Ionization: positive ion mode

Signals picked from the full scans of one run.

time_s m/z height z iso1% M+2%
922 630.471 5.3e1 - - -
922 724.654 4.7e1 - - -
922 156.998 4.6e1 - - -
922 689.680 4.5e1 - - -
922 663.479 3.6e1 - - -
923 572.517 1.5e2 - - -
923 575.529 1.1e2 - - -
923 282.285 8.8e1 - - -
923 501.413 7.2e1 - - -
923 401.296 7.1e1 - - -
923 379.312 7.0e1 - - -
923 499.406 6.4e1 - - -
923 796.576 4.3e1 - - -
923 458.477 3.7e1 - - -
923 511.506 1.3e2 - - -
923 596.605 1.3e2 - - -
923 463.400 9.7e1 - - -
923 488.424 9.3e1 - - -
923 489.417 8.4e1 - - -
923 500.424 8.2e1 - - -
923 448.394 7.9e1 - - -
923 447.368 7.7e1 - - -
923 391.304 7.6e1 - - -
923 688.666 7.6e1 - - -
923 435.373 7.4e1 - - -
923 569.583 6.0e1 - - -
923 654.589 5.6e1 - - -
923 425.389 5.4e1 - - -
923 698.631 5.2e1 - - -
923 286.907 5.1e1 - - -
923 429.329 4.9e1 - - -
923 270.286 4.3e1 - - -
923 716.699 4.0e1 - - -
923 714.675 3.7e1 - - -
924 563.534 1.4e2 - - -
924 642.581 1.1e2 - - -
924 591.561 1.1e2 - - -
924 553.545 1.0e2 - - -
924 392.315 4.7e1 - - -
924 511.399 4.6e1 - - -
924 398.371 4.4e1 - - -
924 490.439 1.6e2 - - -
924 794.573 1.1e2 - - -
924 435.368 9.4e1 - - -
924 664.654 9.1e1 - - -
924 442.435 7.8e1 - - -
924 616.469 7.6e1 - - -
924 146.987 6.8e1 - - -
924 380.330 5.8e1 - - -
924 313.913 5.8e1 - - -
924 457.349 5.3e1 - - -
924 494.819 4.7e1 - - -
925 454.436 1.4e2 1 44 -
925 485.387 9.0e1 - - -
925 595.593 8.8e1 - - -
925 460.390 6.8e1 - - -
925 613.541 6.6e1 - - -
925 795.558 6.3e1 - - -
925 675.666 5.1e1 - - -
925 680.691 4.8e1 - - -
925 760.567 4.3e1 - - -
925 383.229 3.5e1 - - -
925 481.454 1.4e2 - - -
925 565.545 1.3e2 - - -
925 644.611 1.1e2 1 61 -
925 422.373 1.0e2 - - -
925 656.591 9.7e1 - - -
925 454.377 8.7e1 - - -
925 527.545 7.3e1 - - -
925 357.263 6.0e1 - - -
925 286.914 5.4e1 - - -
925 655.586 4.6e1 - - -
926 470.472 1.5e2 - - -
926 650.648 1.2e2 - - -
926 515.430 8.3e1 - - -
926 778.539 7.9e1 - - -
926 668.609 7.8e1 - - -
926 443.344 7.0e1 - - -
926 149.031 4.9e1 - - -
926 629.588 4.8e1 - - -
926 630.593 1.3e2 - - -
926 702.532 9.5e1 - - -
926 621.609 8.6e1 - - -
926 475.403 7.6e1 - - -
926 795.580 6.7e1 - - -
926 555.577 5.7e1 - - -
926 598.629 4.7e1 - - -
926 458.372 4.6e1 - - -
926 457.457 4.0e1 - - -
927 511.499 1.4e2 - - -
927 477.420 9.3e1 - - -
927 583.602 5.9e1 - - -
927 744.561 5.7e1 - - -
927 486.394 4.8e1 - - -
927 393.324 4.7e1 - - -
927 732.586 4.5e1 - - -
927 710.635 4.2e1 - - -
927 398.379 3.8e1 - - -
927 584.511 1.5e2 - - -
927 612.554 9.8e1 - - -
927 672.646 7.3e1 - - -
927 408.364 6.9e1 - - -
927 500.517 5.8e1 - - -
927 666.698 5.1e1 - - -
928 600.547 1.4e2 - - -
928 632.606 1.4e2 - - -
928 491.438 1.2e2 - - -
928 469.457 1.0e2 - - -
928 746.572 7.8e1 - - -
928 625.636 6.8e1 - - -
928 691.683 4.7e1 - - -
928 533.363 4.6e1 - - -
928 677.671 4.0e1 - - -
928 752.505 3.9e1 - - -
928 680.596 3.7e1 - - -
928 367.319 3.7e1 - - -
928 551.536 1.6e2 - - -
928 271.280 1.4e2 1 24 -
928 476.423 1.3e2 - - -
928 493.461 1.3e2 - - -
928 587.532 8.9e1 - - -
928 746.560 6.8e1 - - -
928 704.681 5.6e1 - - -
928 555.453 5.3e1 - - -
928 659.631 5.3e1 - - -
928 494.809 4.9e1 - - -
929 622.623 1.6e2 1 46 -
929 141.989 1.4e2 - - -
929 638.650 1.1e2 - - -
929 640.589 1.0e2 - - -
929 434.367 6.2e1 - - -
929 611.625 6.0e1 - - -
929 545.485 1.2e2 - - -
929 599.520 9.1e1 - - -
929 626.555 9.1e1 - - -
929 647.629 8.7e1 - - -
929 499.509 8.5e1 - - -
929 391.289 8.2e1 - - -
929 473.379 8.1e1 - - -
929 380.333 6.0e1 - - -
930 410.359 1.2e2 - - -
930 676.657 9.9e1 - - -
930 527.535 9.0e1 - - -
930 282.287 8.0e1 - - -
930 426.408 7.6e1 - - -
930 428.417 5.9e1 - - -
930 692.702 5.1e1 - - -
930 165.994 4.9e1 - - -
930 542.578 4.8e1 - - -
930 528.558 4.0e1 - - -
930 395.351 3.5e1 - - -
931 529.441 1.1e2 - - -
931 621.602 9.4e1 - - -
931 461.385 7.9e1 - - -
931 698.617 7.8e1 - - -
931 394.354 5.6e1 - - -
931 486.507 5.2e1 - - -
931 420.358 4.9e1 - - -
931 679.697 4.3e1 - - -
931 834.615 3.6e1 - - -
931 672.635 8.8e1 1 66 -
931 555.560 7.6e1 - - -
931 486.498 6.0e1 - - -
931 113.970 5.4e1 - - -
931 417.332 4.3e1 - - -
931 707.479 4.2e1 - - -
931 341.284 4.1e1 - - -
932 619.596 9.8e1 - - -
932 587.524 8.8e1 - - -
932 401.293 8.2e1 - - -
932 439.401 7.3e1 - - -
932 675.657 5.8e1 - - -
932 353.298 4.1e1 - - -
932 650.644 1.2e2 - - -
932 435.365 8.7e1 - - -
932 652.675 8.4e1 - - -
932 499.501 8.2e1 - - -
932 617.582 7.1e1 - - -
932 500.520 6.3e1 - - -
932 541.441 6.0e1 - - -
932 472.491 5.2e1 - - -
932 673.647 5.0e1 - - -
932 570.598 4.9e1 - - -
932 472.379 4.8e1 - - -
932 458.477 4.1e1 - - -
933 636.637 1.5e2 - - -
933 599.530 9.3e1 - - -
933 637.625 9.3e1 - - -
933 409.357 7.3e1 - - -
933 665.677 5.5e1 - - -
933 241.892 4.4e1 - - -
933 710.658 3.9e1 - - -
933 921.718 3.5e1 - - -
933 624.634 1.1e2 - - -
933 527.437 7.4e1 - - -
933 704.687 6.5e1 - - -
933 568.475 6.2e1 - - -
933 363.289 5.8e1 - - -
933 471.358 5.2e1 - - -
933 432.360 4.5e1 - - -
933 385.285 3.6e1 - - -
934 554.564 1.6e2 - - -
934 410.362 1.3e2 - - -
934 454.374 9.6e1 - - -
934 501.417 8.4e1 - - -
934 500.423 7.3e1 - - -
934 486.402 6.3e1 - - -
934 569.471 6.0e1 - - -
934 696.622 6.0e1 - - -
934 455.358 5.5e1 - - -
934 415.310 5.0e1 - - -
934 429.318 4.8e1 - - -
934 291.256 4.6e1 - - -
934 302.905 4.3e1 - - -
934 678.252 3.5e1 - - -
934 582.588 1.5e2 - - -
934 571.486 1.4e2 - - -
934 483.463 1.3e2 - - -
934 662.657 1.2e2 1 46 -
934 479.437 1.2e2 - - -
934 601.535 1.1e2 - - -
934 527.541 1.0e2 - - -
934 425.377 7.9e1 - - -
934 540.440 7.3e1 - - -
934 778.549 7.2e1 - - -
934 686.657 6.8e1 - - -
934 412.386 6.1e1 - - -
934 611.626 5.8e1 - - -
934 639.657 5.8e1 - - -
934 691.675 5.1e1 - - -
934 717.689 3.6e1 - - -
934 761.590 3.5e1 - - -
935 497.485 1.5e2 - - -
935 545.480 1.3e2 - - -
935 454.440 1.2e2 - - -
935 581.587 1.1e2 - - -
935 456.460 1.0e2 - - -
935 746.575 7.5e1 1 65 -
935 379.313 7.3e1 - - -
935 455.441 7.2e1 - - -
935 380.331 6.3e1 - - -
935 354.298 5.5e1 - - -
935 381.334 4.2e1 - - -
935 452.418 1.6e2 - - -
935 662.646 1.4e2 - - -
935 644.611 1.3e2 - - -
935 485.394 1.0e2 - - -
935 488.424 9.0e1 - - -
935 583.503 8.4e1 - - -
935 499.401 7.6e1 - - -
935 439.396 7.0e1 - - -
935 363.279 6.6e1 - - -
935 629.582 6.2e1 - - -
935 699.618 6.1e1 - - -
935 528.552 6.0e1 - - -
935 428.424 4.8e1 - - -
935 414.396 4.6e1 - - -
936 141.988 1.2e2 - - -
936 626.562 8.5e1 - - -
936 555.468 6.0e1 - - -
936 415.303 4.8e1 - - -
936 431.338 4.5e1 - - -
936 444.352 4.1e1 - - -
936 667.675 4.0e1 - - -
936 636.633 1.7e2 - - -
936 587.533 1.1e2 - - -
936 582.503 8.1e1 - - -
936 408.367 7.9e1 - - -
936 666.684 7.7e1 - - -
936 391.291 7.4e1 - - -
936 434.374 7.4e1 - - -
937 487.393 1.0e2 - - -
937 450.411 9.9e1 - - -
937 616.463 6.7e1 - - -
937 790.587 5.7e1 - - -
937 659.646 5.0e1 - - -
937 644.490 4.9e1 - - -
937 683.608 3.9e1 - - -
937 573.514 1.3e2 - - -
937 557.475 1.1e2 - - -
937 503.435 1.0e2 - - -
937 633.604 1.0e2 - - -
937 638.659 9.8e1 - - -
937 676.669 9.6e1 - - -
937 613.542 8.5e1 - - -
937 527.429 7.8e1 - - -
937 513.423 7.8e1 - - -
937 700.647 7.8e1 - - -
937 473.374 7.3e1 - - -
937 486.262 5.9e1 - - -
937 920.698 4.9e1 - - -
937 694.608 4.5e1 - - -
937 467.353 4.4e1 - - -
938 596.610 1.6e2 1 43 -
938 519.472 1.5e2 - - -
938 443.351 8.3e1 - - -
938 641.570 7.2e1 - - -
938 659.519 6.2e1 - - -
938 517.449 1.2e2 - - -
938 668.603 8.4e1 - - -
938 649.642 8.2e1 - - -
938 282.284 7.6e1 - - -
938 380.335 6.4e1 - - -
938 458.368 4.9e1 - - -
938 339.353 4.6e1 - - -
938 686.542 4.4e1 - - -
938 444.456 4.4e1 - - -
938 336.291 4.0e1 - - -
939 605.579 1.1e2 - - -
939 436.384 9.4e1 - - -
939 541.449 7.0e1 - - -
939 440.364 1.6e2 - - -
939 638.641 1.5e2 - - -
939 674.646 1.1e2 - - -
939 619.580 1.0e2 - - -
939 663.650 8.0e1 - - -
939 427.391 5.7e1 - - -
939 778.540 4.9e1 - - -
939 701.669 4.8e1 - - -
939 402.306 3.6e1 - - -
940 598.522 1.4e2 - - -
940 609.612 1.1e2 - - -
940 690.679 9.1e1 - - -
940 459.366 8.3e1 - - -
940 380.330 7.9e1 - - -
940 457.355 5.8e1 - - -
940 471.479 5.7e1 - - -
940 398.376 5.3e1 - - -
940 420.360 4.8e1 - - -
940 245.886 4.5e1 - - -
940 561.521 1.5e2 - - -
940 598.529 1.4e2 - - -
940 384.355 8.0e1 - - -
940 703.544 5.8e1 - - -
940 471.360 5.6e1 - - -
940 103.961 4.4e1 - - -
940 689.546 4.2e1 - - -
940 458.478 4.1e1 - - -
941 464.425 1.4e2 - - -
941 517.452 1.1e2 - - -
941 599.529 9.3e1 - - -
941 637.653 8.1e1 - - -
941 596.511 8.0e1 - - -
941 675.651 6.7e1 - - -
941 611.629 6.6e1 - - -
941 673.632 5.8e1 - - -
941 639.668 5.6e1 - - -
941 494.811 3.9e1 - - -
941 946.645 3.7e1 - - -
941 788.597 3.5e1 - - -
941 425.380 9.0e1 - - -
941 461.390 8.7e1 - - -
941 411.365 8.6e1 - - -
941 446.362 8.5e1 - - -
941 284.919 8.4e1 - - -
941 366.322 8.3e1 - - -
941 597.497 7.6e1 - - -
941 357.266 6.9e1 - - -
941 639.548 5.8e1 - - -
941 486.768 4.5e1 - - -
941 383.343 4.2e1 - - -
941 115.969 3.5e1 - - -
942 630.590 1.6e2 - - -
942 338.347 1.5e2 - - -
942 584.506 1.5e2 - - -
942 476.419 1.3e2 - - -
942 688.673 1.0e2 - - -
942 391.298 9.5e1 - - -
942 698.628 8.6e1 - - -
942 716.560 8.2e1 - - -
942 394.348 6.2e1 - - -
942 712.647 6.2e1 - - -
942 920.704 5.5e1 - - -
942 431.340 5.5e1 - - -
942 511.397 5.3e1 - - -
942 533.370 4.9e1 - - -
942 624.638 1.4e2 - - -
942 456.456 1.0e2 - - -
942 473.381 8.6e1 - - -
942 443.338 8.2e1 - - -
942 542.565 6.9e1 - - -
942 419.338 6.4e1 - - -
942 597.619 6.3e1 - - -
942 706.710 5.6e1 - - -
942 395.348 4.3e1 - - -
942 158.969 4.0e1 - - -
943 612.546 1.4e2 - - -
943 660.639 1.4e2 - - -
943 557.481 1.3e2 - - -
943 454.377 1.1e2 - - -
943 469.451 1.0e2 - - -
943 676.668 1.0e2 - - -
943 489.414 1.0e2 - - -
943 421.349 8.5e1 - - -
943 651.652 7.3e1 - - -
943 471.367 6.2e1 - - -
943 367.318 5.2e1 - - -
943 937.581 1.5e2 - - -
943 581.580 1.4e2 - - -
943 585.515 1.1e2 - - -
